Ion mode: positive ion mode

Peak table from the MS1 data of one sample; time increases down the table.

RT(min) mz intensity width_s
6.60 113.968 4.1e1 4
6.60 111.981 1.3e1 7
6.61 141.958 5.6e1 5
6.61 102.511 8.4e0 4
6.62 158.007 3.0e1 8
6.64 169.979 3.0e1 6
6.64 149.959 2.0e1 3
6.65 171.981 1.8e1 6
6.65 139.024 1.6e1 6
6.66 154.992 3.0e1 4
6.67 129.042 1.0e1 5
6.69 130.004 1.3e1 5
6.69 112.962 1.3e1 5
6.69 165.992 9.1e0 3
6.70 111.514 1.3e1 5
6.70 101.046 7.1e0 3
6.71 114.973 1.7e1 4
6.71 131.969 7.8e0 4
6.74 112.523 1.7e1 8
6.75 195.993 4.1e0 5
6.76 140.965 1.3e1 4
6.78 128.952 5.2e1 5
6.78 129.034 1.1e1 4
6.79 223.986 7.1e0 4
6.80 182.980 3.7e1 6
6.80 111.518 2.1e1 8
6.83 102.023 1.2e1 6
6.84 141.960 5.6e1 3
6.84 110.021 4.3e1 19
6.84 100.509 1.8e1 8
6.84 102.513 6.1e0 7
6.85 113.965 4.9e1 19
6.85 111.983 1.9e1 5
6.86 145.933 1.4e1 6
6.86 114.972 1.3e1 8
6.86 130.023 1.0e1 5
6.87 128.954 4.0e1 9
6.87 143.962 2.0e1 4
6.87 147.965 8.8e0 7
6.87 119.053 5.1e0 3
6.88 141.963 5.2e1 4
6.89 158.010 3.2e1 4
6.89 153.994 5.8e0 5
6.91 258.893 1.7e1 4
6.92 102.045 5.1e0 7
6.93 112.018 6.7e1 8
6.93 184.986 3.1e1 5
6.93 199.994 1.5e1 4
6.94 112.957 1.4e1 5
6.95 171.999 3.5e1 7
6.95 127.967 3.0e0 4
6.96 186.959 8.9e1 3
6.96 581.306 6.1e0 5
6.96 102.093 5.1e0 4
6.97 115.965 1.3e1 5
6.98 102.509 5.1e0 4
6.98 100.012 5.1e0 5
6.99 165.982 7.1e0 3
7.02 101.049 8.1e0 4
7.03 113.965 4.6e1 6
7.03 149.957 1.8e1 6
7.03 171.175 3.2e0 5
7.05 236.934 1.7e1 5
7.05 112.959 1.2e1 6
7.05 140.994 7.2e0 5
7.06 115.962 1.1e1 4
7.06 117.956 5.1e0 4
7.10 139.030 1.5e1 6
7.10 113.018 1.2e1 7
7.11 141.961 5.6e1 7
7.11 128.957 4.8e1 7
7.11 234.939 8.2e0 8
7.11 147.058 4.9e0 5
7.12 202.950 6.1e0 8
7.14 240.901 3.0e0 4
7.15 130.008 1.8e1 11
7.15 111.984 1.8e1 8
7.15 130.030 7.8e0 4
7.16 100.511 2.6e1 16
7.19 129.035 8.4e0 3
7.20 141.964 7.2e1 6
7.22 171.994 3.6e1 16
7.22 129.042 8.1e0 4
7.22 114.972 7.1e0 4
7.23 159.969 3.2e1 7
7.23 154.997 1.9e1 4
7.24 149.951 1.4e1 6
7.24 303.870 1.1e1 5
7.24 160.973 1.0e1 6
7.26 204.984 4.1e0 7
7.27 110.020 5.5e1 49
7.28 101.049 1.0e1 6
7.29 158.009 3.5e1 6
7.29 117.928 7.0e0 4
7.30 113.966 5.3e1 20
7.30 146.974 6.1e0 5
7.31 241.882 1.9e1 4
7.31 201.013 1.6e1 5
7.32 144.982 9.1e0 3
7.33 111.523 2.1e1 8
